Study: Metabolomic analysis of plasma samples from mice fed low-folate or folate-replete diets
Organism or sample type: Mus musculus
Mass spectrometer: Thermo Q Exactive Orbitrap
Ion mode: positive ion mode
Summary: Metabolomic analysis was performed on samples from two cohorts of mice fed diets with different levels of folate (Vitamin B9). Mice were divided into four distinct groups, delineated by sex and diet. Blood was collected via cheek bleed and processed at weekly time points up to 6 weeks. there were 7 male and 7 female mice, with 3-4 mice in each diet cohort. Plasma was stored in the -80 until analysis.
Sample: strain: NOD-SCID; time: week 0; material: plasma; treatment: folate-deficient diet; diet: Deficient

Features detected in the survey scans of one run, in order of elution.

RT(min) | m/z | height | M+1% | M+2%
2.17 | 414.247 | 6.2e5 | - | -
2.17 | 231.123 | 6.1e5 | - | -
2.17 | 338.196 | 6.1e5 | - | -
2.17 | 444.258 | 5.0e5 | - | -
2.17 | 189.091 | 4.7e5 | - | -
2.17 | 243.123 | 4.2e5 | - | -
2.17 | 149.060 | 3.8e5 | - | -
2.19 | 462.196 | 1.3e6 | - | -
2.19 | 179.107 | 1.3e6 | - | -
2.19 | 402.247 | 1.0e6 | - | -
2.19 | 238.142 | 1.0e6 | - | -
2.19 | 246.133 | 9.7e5 | - | -
2.19 | 145.101 | 9.0e5 | - | -
2.19 | 266.136 | 8.6e5 | - | -
2.19 | 171.102 | 8.1e5 | - | -
2.19 | 279.143 | 7.2e5 | - | -
2.19 | 127.075 | 5.4e5 | - | -
2.19 | 389.228 | 5.1e5 | - | -
2.19 | 309.217 | 4.7e5 | - | -
2.19 | 97.065 | 4.6e5 | - | -
2.19 | 197.117 | 4.5e5 | - | -
2.21 | 191.091 | 1.2e6 | - | -
2.21 | 345.201 | 1.1e6 | - | -
2.21 | 358.207 | 7.7e5 | - | -
2.21 | 107.085 | 5.3e5 | - | -
2.21 | 199.144 | 4.5e5 | - | -
2.23 | 828.082 | 8.2e5 | - | -
2.23 | 412.209 | 7.3e5 | - | -
2.23 | 177.091 | 7.1e5 | - | -
2.23 | 282.137 | 5.1e5 | - | -
2.23 | 735.571 | 5.0e5 | - | -
2.25 | 228.123 | 1.5e6 | - | -
2.25 | 208.097 | 1.5e6 | - | -
2.25 | 828.416 | 5.8e5 | - | -
2.25 | 536.330 | 5.8e5 | - | -
2.26 | 388.232 | 1.2e6 | - | -
2.26 | 137.060 | 1.2e6 | - | -
2.26 | 154.086 | 5.2e5 | - | -
2.26 | 184.060 | 3.7e5 | - | -
2.26 | 701.557 | 2.8e5 | - | -
2.28 | 204.159 | 3.5e5 | - | -
2.28 | 193.086 | 2.8e5 | - | -
2.28 | 168.065 | 2.1e5 | - | -
2.28 | 768.587 | 2.0e5 | - | -
2.30 | 194.118 | 6.1e5 | - | -
2.30 | 97.101 | 5.4e5 | - | -
2.30 | 501.336 | 5.0e5 | - | -
2.30 | 146.060 | 4.1e5 | - | -
2.30 | 319.126 | 2.6e5 | - | -
2.32 | 174.112 | 1.3e6 | - | -
2.32 | 166.086 | 9.7e5 | - | -
2.32 | 217.104 | 8.4e5 | - | -
2.32 | 131.086 | 8.3e5 | - | -
2.32 | 162.091 | 5.5e5 | - | -
2.32 | 800.614 | 3.3e5 | - | -
2.32 | 125.090 | 2.5e5 | - | -
2.32 | 195.194 | 2.2e5 | - | -
2.34 | 176.128 | 8.6e5 | - | -
2.34 | 197.127 | 7.4e5 | - | -
2.36 | 168.069 | 4.8e5 | - | -
2.36 | 87.511 | 3.9e5 | - | -
2.36 | 212.106 | 3.3e5 | - | -
2.36 | 154.094 | 1.8e5 | - | -
2.36 | 705.581 | 1.8e5 | - | -
2.36 | 125.115 | 1.7e5 | - | -
2.38 | 811.664 | 3.5e5 | - | -
2.38 | 332.331 | 2.6e5 | - | -
2.38 | 266.115 | 2.6e5 | - | -
2.38 | 315.227 | 2.1e5 | - | -
2.38 | 796.582 | 1.5e5 | - | -
2.40 | 369.351 | 5.2e5 | 36 | -
2.40 | 209.126 | 4.5e5 | - | -
2.40 | 522.315 | 3.3e5 | - | -
2.40 | 774.595 | 1.8e5 | - | -
2.42 | 158.081 | 5.6e5 | - | -
2.42 | 184.124 | 2.4e5 | - | -
2.42 | 176.038 | 2.3e5 | - | -
2.42 | 205.086 | 2.2e5 | - | -
2.42 | 271.238 | 2.1e5 | - | -
2.42 | 312.326 | 1.8e5 | - | -
2.42 | 124.043 | 1.5e5 | - | -
2.44 | 260.185 | 9.2e5 | 18 | -
2.44 | 215.147 | 2.7e5 | - | -
2.44 | 627.533 | 1.8e5 | - | -
2.44 | 836.543 | 1.7e5 | - | -
2.46 | 327.008 | 2.2e5 | - | -
2.46 | 74.060 | 1.6e5 | - | -
2.46 | 74.096 | 1.4e5 | - | -
2.48 | 111.080 | 9.8e5 | - | -
2.48 | 111.055 | 2.0e5 | - | -
2.48 | 812.671 | 1.4e5 | - | -
2.50 | 181.026 | 1.1e6 | - | -
2.50 | 204.123 | 7.5e5 | - | -
2.50 | 83.085 | 6.8e5 | - | -
2.50 | 202.107 | 6.7e5 | - | -
2.50 | 217.155 | 6.5e5 | - | -
2.50 | 126.074 | 2.5e5 | - | -
2.50 | 815.693 | 2.3e5 | - | -
2.50 | 157.086 | 2.3e5 | - | -
2.50 | 271.060 | 2.1e5 | - | -
2.50 | 112.076 | 1.4e5 | - | -
2.52 | 170.096 | 3.3e5 | - | -
2.52 | 165.102 | 2.6e5 | - | -
2.52 | 212.087 | 2.5e5 | - | -
2.54 | 138.091 | 1.4e6 | - | -
2.54 | 235.117 | 5.6e5 | - | -
2.54 | 169.097 | 3.1e5 | - | -
2.54 | 328.212 | 1.3e5 | - | -
2.56 | 195.138 | 1.5e5 | - | -
2.56 | 356.206 | 1.4e5 | - | -
2.57 | 184.097 | 4.9e5 | - | -
2.57 | 331.186 | 2.1e5 | - | -
2.57 | 226.107 | 1.9e5 | - | -
2.59 | 276.232 | 2.4e5 | - | -
2.59 | 346.258 | 2.4e5 | - | -
2.59 | 344.227 | 1.9e5 | - | -
2.59 | 173.096 | 1.9e5 | - | -
2.59 | 543.327 | 1.7e5 | - | -
2.59 | 174.149 | 1.6e5 | - | -
2.59 | 401.264 | 1.5e5 | - | -
2.61 | 226.180 | 1.3e6 | 19 | -
2.61 | 332.279 | 2.7e5 | - | -
2.61 | 270.242 | 2.2e5 | - | -
2.61 | 121.065 | 1.9e5 | - | -
2.61 | 306.206 | 1.9e5 | - | -
2.61 | 533.325 | 1.7e5 | - | -
2.61 | 519.326 | 1.6e5 | - | -
2.63 | 90.064 | 2.4e5 | - | -
2.63 | 188.100 | 1.7e5 | - | -
2.63 | 175.116 | 1.3e5 | - | -
2.65 | 98.071 | 3.0e5 | - | -
2.65 | 804.550 | 2.3e5 | - | -
2.65 | 254.102 | 1.9e5 | - | -
2.65 | 116.016 | 1.8e5 | - | -
2.65 | 222.149 | 1.6e5 | - | -
2.65 | 253.154 | 1.5e5 | - | -
2.67 | 285.075 | 2.4e5 | - | -
2.69 | 187.096 | 1.4e6 | - | -
2.69 | 147.080 | 3.0e5 | - | -
2.69 | 218.175 | 2.5e5 | - | -
2.69 | 86.096 | 1.8e5 | - | -
2.69 | 315.227 | 1.7e5 | - | -
2.71 | 204.186 | 7.3e5 | - | -
2.71 | 210.113 | 4.0e5 | - | -
2.71 | 190.144 | 3.6e5 | - | -
2.71 | 251.037 | 3.0e5 | - | -
2.71 | 195.110 | 2.5e5 | - | -
2.71 | 402.248 | 1.8e5 | - | -
2.71 | 150.027 | 1.6e5 | - | -
2.73 | 76.039 | 3.3e5 | - | -
2.73 | 84.396 | 2.9e5 | - | -
2.73 | 366.154 | 1.9e5 | - | -
2.73 | 183.113 | 1.7e5 | - | -
2.73 | 235.080 | 1.4e5 | - | -
2.75 | 139.075 | 1.5e6 | - | -
2.75 | 169.086 | 6.8e5 | - | -
2.75 | 87.511 | 2.4e5 | - | -
2.75 | 253.118 | 1.7e5 | - | -
2.77 | 278.115 | 3.3e5 | - | -
2.77 | 110.096 | 3.1e5 | - | -
2.77 | 175.087 | 2.8e5 | - | -
2.77 | 234.149 | 2.7e5 | - | -
2.77 | 122.104 | 2.6e5 | - | -
2.77 | 282.131 | 2.2e5 | - | -
2.77 | 152.071 | 1.9e5 | - | -
2.77 | 234.170 | 1.9e5 | - | -
2.77 | 229.155 | 1.9e5 | - | -
2.77 | 168.102 | 1.2e5 | - | -
2.79 | 135.080 | 1.4e6 | - | -
2.79 | 85.065 | 7.7e5 | - | -
2.79 | 173.117 | 4.9e5 | - | -
2.79 | 116.071 | 4.5e5 | - | -
2.79 | 195.084 | 3.0e5 | - | -
2.79 | 203.127 | 2.2e5 | - | -
2.79 | 184.142 | 2.1e5 | - | -
2.79 | 244.118 | 2.0e5 | - | -
2.79 | 185.092 | 2.0e5 | - | -
2.79 | 181.097 | 1.5e5 | - | -
2.79 | 71.049 | 1.3e5 | - | -
2.81 | 202.196 | 4.5e5 | - | -
2.81 | 202.212 | 2.7e5 | - | -
2.81 | 136.100 | 2.4e5 | - | -
2.81 | 152.082 | 2.2e5 | - | -
2.81 | 168.110 | 2.2e5 | - | -
2.81 | 168.077 | 2.0e5 | - | -
2.81 | 199.108 | 1.8e5 | - | -
2.81 | 127.075 | 1.8e5 | - | -
2.81 | 84.080 | 1.7e5 | - | -
2.81 | 627.533 | 1.6e5 | - | -
2.81 | 206.139 | 1.4e5 | - | -
2.81 | 150.099 | 1.3e5 | - | -
2.83 | 202.103 | 1.1e6 | 16 | -
2.83 | 202.254 | 8.5e5 | - | -
2.83 | 202.167 | 8.0e5 | - | -
2.83 | 213.123 | 3.1e5 | - | -
2.83 | 353.206 | 1.9e5 | - | -
2.83 | 166.094 | 1.4e5 | - | -
2.83 | 212.013 | 1.2e5 | - | -
2.85 | 188.092 | 6.6e5 | - | -
2.85 | 253.191 | 3.3e5 | - | -
2.85 | 225.129 | 2.9e5 | - | -
2.85 | 170.081 | 2.5e5 | - | -
2.85 | 110.071 | 2.0e5 | - | -
2.85 | 211.097 | 1.5e5 | - | -
2.87 | 137.096 | 1.4e6 | 14 | -
2.87 | 115.075 | 9.5e5 | - | -
2.87 | 246.187 | 4.2e5 | - | -
2.87 | 111.055 | 4.2e5 | - | -
2.87 | 122.071 | 1.8e5 | - | -
2.89 | 219.142 | 1.3e6 | - | -
2.89 | 140.118 | 2.1e5 | - | -
2.89 | 126.066 | 1.6e5 | - | -
2.89 | 314.215 | 1.5e5 | - | -
2.91 | 202.257 | 1.2e6 | - | -
2.91 | 203.178 | 1.0e6 | - | -
2.91 | 85.065 | 9.8e5 | - | -
2.91 | 202.107 | 7.9e5 | - | -
2.91 | 166.097 | 7.2e5 | - | -
2.91 | 222.110 | 6.6e5 | - | -
2.91 | 155.081 | 4.3e5 | - | -
2.91 | 285.144 | 1.5e5 | - | -
2.91 | 758.530 | 1.5e5 | - | -
2.91 | 190.098 | 1.4e5 | - | -
2.91 | 186.140 | 1.3e5 | - | -
2.93 | 200.128 | 1.0e6 | - | -
2.93 | 203.139 | 8.6e5 | - | -
2.93 | 232.118 | 4.2e5 | - | -
2.93 | 136.022 | 1.9e5 | - | -
2.95 | 202.188 | 1.5e6 | - | -
2.95 | 217.126 | 2.9e5 | - | -
2.95 | 160.043 | 2.7e5 | - | -
2.95 | 206.175 | 2.7e5 | - | -
2.95 | 225.069 | 2.3e5 | - | -
2.95 | 84.396 | 2.3e5 | - | -
2.95 | 405.199 | 2.0e5 | - | -
2.95 | 290.269 | 2.0e5 | - | -
2.95 | 271.165 | 1.6e5 | - | -
2.95 | 147.984 | 1.5e5 | - | -
2.95 | 298.212 | 1.3e5 | - | -
2.96 | 165.091 | 1.1e6 | - | -
2.96 | 254.136 | 7.8e5 | - | -
2.96 | 203.178 | 6.7e5 | - | -
2.96 | 208.154 | 2.7e5 | - | -
2.96 | 215.147 | 2.2e5 | - | -
2.96 | 87.510 | 1.5e5 | - | -
2.98 | 170.110 | 1.0e6 | - | -
2.98 | 314.180 | 1.0e6 | - | -
2.98 | 402.212 | 8.8e5 | - | -
2.98 | 251.102 | 6.3e5 | - | -
2.98 | 297.154 | 5.8e5 | - | -
2.98 | 828.751 | 3.2e5 | - | -
2.98 | 105.033 | 2.1e5 | - | -
3.00 | 195.102 | 8.4e5 | - | -
3.00 | 144.066 | 6.3e5 | - | -
3.00 | 124.052 | 6.0e5 | - | -
3.00 | 127.050 | 5.4e5 | - | -
3.00 | 155.070 | 4.8e5 | - | -
3.00 | 101.060 | 4.7e5 | - | -
3.00 | 252.099 | 3.2e5 | - | -
3.00 | 144.127 | 1.9e5 | - | -
3.00 | 487.320 | 1.8e5 | - | -
3.00 | 150.027 | 1.7e5 | - | -
3.00 | 87.044 | 1.7e5 | - | -
3.00 | 145.101 | 1.5e5 | - | -
3.02 | 208.133 | 6.0e5 | - | -
3.02 | 457.436 | 3.2e5 | - | -
3.02 | 276.144 | 3.1e5 | - | -
3.02 | 87.399 | 2.8e5 | - | -
3.02 | 83.049 | 2.8e5 | - | -
3.02 | 211.097 | 2.2e5 | - | -
3.02 | 79.041 | 1.6e5 | - | -
3.02 | 800.614 | 1.6e5 | - | -
3.02 | 636.164 | 1.6e5 | - | -
3.02 | 233.101 | 1.2e5 | - | -
3.02 | 332.331 | 1.2e5 | - | -
3.04 | 252.120 | 1.0e6 | - | -
3.04 | 187.126 | 4.1e5 | - | -
3.04 | 80.049 | 3.5e5 | - | -
3.04 | 180.066 | 2.7e5 | - | -
3.04 | 243.123 | 2.6e5 | - | -
3.04 | 72.044 | 2.3e5 | - | -
3.04 | 186.076 | 2.2e5 | - | -
3.04 | 115.050 | 2.1e5 | - | -
3.04 | 273.144 | 1.9e5 | - | -
3.04 | 156.110 | 1.6e5 | - | -
3.04 | 168.065 | 1.5e5 | - | -
3.06 | 81.070 | 5.5e5 | - | -
3.06 | 192.069 | 5.1e5 | - | -
3.06 | 436.160 | 4.3e5 | - | -
3.06 | 173.081 | 4.0e5 | - | -
3.06 | 177.066 | 3.1e5 | - | -
3.06 | 123.040 | 2.0e5 | - | -
3.06 | 84.081 | 1.6e5 | - | -
3.08 | 190.050 | 9.8e5 | 17 | -
3.08 | 79.054 | 7.7e5 | - | -
3.08 | 180.102 | 5.6e5 | - | -
3.08 | 93.070 | 5.4e5 | - | -
3.08 | 154.097 | 5.3e5 | - | -
3.08 | 214.107 | 4.2e5 | - | -
3.08 | 157.170 | 2.9e5 | - | -
3.08 | 173.154 | 2.0e5 | - | -
3.10 | 160.097 | 7.0e5 | - | -
3.10 | 86.060 | 6.5e5 | - | -
3.10 | 188.119 | 5.8e5 | - | -
3.10 | 199.097 | 4.8e5 | - | -
3.10 | 132.081 | 4.2e5 | - | -
3.10 | 188.071 | 3.7e5 | - | -
3.10 | 270.131 | 3.7e5 | - | -
3.10 | 124.148 | 2.4e5 | - | -
3.10 | 193.086 | 2.3e5 | - | -
3.12 | 514.348 | 1.3e6 | 41 | -
3.12 | 172.124 | 1.1e6 | - | -
3.12 | 238.105 | 9.6e5 | - | -
3.12 | 150.058 | 5.7e5 | - | -
3.12 | 201.102 | 5.0e5 | - | -
3.12 | 170.141 | 3.2e5 | - | -
3.12 | 304.175 | 3.0e5 | - | -
3.12 | 370.354 | 2.3e5 | - | -
3.12 | 205.097 | 2.0e5 | - | -
3.12 | 305.160 | 1.9e5 | - | -
3.12 | 170.082 | 1.6e5 | - | -
3.12 | 396.199 | 1.6e5 | - | -
3.12 | 136.062 | 1.5e5 | - | -
3.14 | 247.108 | 1.4e6 | - | -
3.14 | 163.075 | 9.6e5 | - | -
3.14 | 170.060 | 8.8e5 | - | -
3.14 | 190.107 | 5.0e5 | - | -
3.14 | 100.112 | 3.0e5 | - | -
3.14 | 358.233 | 2.7e5 | - | -
3.14 | 137.060 | 2.7e5 | - | -
3.14 | 280.154 | 2.4e5 | - | -
3.14 | 229.097 | 2.2e5 | - | -
3.14 | 261.152 | 2.2e5 | - | -
3.14 | 229.118 | 1.6e5 | - | -
3.14 | 97.065 | 1.6e5 | - | -
3.14 | 200.083 | 1.5e5 | - | -
3.16 | 199.108 | 8.2e5 | - | -
3.16 | 166.097 | 6.8e5 | - | -
3.16 | 142.128 | 5.8e5 | - | -
3.16 | 536.331 | 5.0e5 | 28 | -
3.16 | 124.107 | 4.3e5 | - | -
3.16 | 115.054 | 3.7e5 | - | -
3.16 | 144.129 | 3.5e5 | - | -
3.16 | 124.076 | 3.4e5 | - | -
3.16 | 142.078 | 3.4e5 | - | -
3.16 | 159.092 | 2.5e5 | - | -
3.16 | 188.060 | 2.4e5 | - | -
3.16 | 176.128 | 2.2e5 | - | -
3.16 | 250.105 | 2.0e5 | - | -
3.16 | 328.231 | 1.9e5 | - | -
3.16 | 237.185 | 1.6e5 | - | -
3.16 | 397.218 | 1.5e5 | - | -
3.16 | 353.207 | 1.3e5 | - | -
3.18 | 239.175 | 9.1e5 | 17 | -
3.18 | 192.086 | 4.3e5 | - | -
3.18 | 223.118 | 3.0e5 | - | -
3.18 | 212.114 | 2.7e5 | - | -
3.18 | 272.185 | 2.0e5 | - | -
3.18 | 410.214 | 1.5e5 | - | -
3.18 | 227.087 | 1.2e5 | - | -
3.18 | 115.075 | 1.2e5 | - | -
3.18 | 142.111 | 1.1e5 | - | -
3.20 | 136.084 | 1.4e6 | - | -
3.20 | 375.248 | 1.3e6 | - | -
3.20 | 83.085 | 7.4e5 | - | -
3.20 | 91.054 | 5.2e5 | - | -
3.20 | 828.417 | 4.7e5 | - | -
3.20 | 248.111 | 2.8e5 | - | -
3.20 | 508.299 | 2.3e5 | - | -
3.20 | 398.234 | 2.2e5 | - | -
3.20 | 134.096 | 1.5e5 | - | -
3.20 | 250.093 | 1.3e5 | - | -
3.22 | 97.101 | 1.5e6 | - | -
3.22 | 88.076 | 8.5e5 | - | -
3.22 | 81.070 | 7.4e5 | - | -
3.22 | 124.117 | 4.3e5 | - | -
3.22 | 87.399 | 2.3e5 | - | -
3.22 | 568.340 | 1.5e5 | - | -
3.24 | 148.097 | 1.1e6 | - | -
3.24 | 124.116 | 4.2e5 | - | -
3.24 | 82.065 | 2.4e5 | - | -
3.24 | 125.109 | 2.3e5 | - | -
3.24 | 756.551 | 2.0e5 | - | -
3.24 | 199.180 | 1.6e5 | - | -
3.25 | 232.092 | 4.4e5 | - | -
3.25 | 170.093 | 2.9e5 | - | -
3.25 | 376.252 | 2.4e5 | - | -
3.25 | 131.090 | 1.5e5 | - | -
3.27 | 104.071 | 1.0e6 | - | -
3.27 | 172.121 | 8.6e5 | - | -
3.27 | 170.057 | 8.3e5 | - | -
3.27 | 142.118 | 5.3e5 | - | -
3.27 | 124.108 | 3.9e5 | - | -
3.27 | 254.131 | 2.8e5 | - | -
3.27 | 188.139 | 2.0e5 | - | -
3.27 | 210.030 | 1.1e5 | - | -
3.29 | 397.230 | 1.2e6 | - | -
3.29 | 170.127 | 8.5e5 | - | -
3.29 | 79.054 | 8.0e5 | - | -
3.29 | 83.085 | 7.5e5 | - | -
